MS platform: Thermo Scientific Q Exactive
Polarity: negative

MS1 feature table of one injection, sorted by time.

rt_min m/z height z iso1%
10.45 135.045 1.2e5 - -
10.45 604.069 5.9e4 - -
10.46 527.970 1.6e5 - -
10.46 211.001 1.2e5 - -
10.46 274.872 4.7e4 - -
10.47 118.993 1.9e5 - -
10.47 625.947 1.4e5 1 17
10.47 96.938 1.1e5 - -
10.47 723.924 8.6e4 - -
10.47 336.887 6.6e4 - -
10.48 105.955 1.6e5 - -
10.48 141.071 7.8e4 - -
10.48 284.911 5.4e4 - -
10.50 165.021 6.9e4 - -
10.51 126.905 2.9e5 - -
10.51 402.995 2.0e5 1 10
10.51 208.932 6.8e4 - -
10.51 289.512 6.0e4 - -
10.52 603.965 4.0e5 1 11
10.52 196.976 7.4e4 - -
10.53 289.010 3.6e5 - -
10.53 118.993 2.5e5 - -
10.53 106.041 2.2e5 - -
10.53 701.942 1.4e5 - -
10.53 282.962 9.8e4 - -
10.53 140.963 6.9e4 - -
10.53 293.486 6.8e4 - -
10.53 91.030 4.6e4 - -
10.54 97.000 3.3e5 - -
10.54 427.025 1.1e5 - -
10.55 97.000 4.8e5 - -
10.55 252.992 7.8e4 - -
10.55 454.976 5.3e4 - -
10.55 263.475 5.2e4 - -
10.56 356.999 1.5e5 - -
10.56 135.045 1.2e5 - -
10.57 799.918 4.7e4 - -
10.58 140.012 2.1e5 - -
10.58 118.993 2.0e5 - -
10.58 78.936 9.1e4 - -
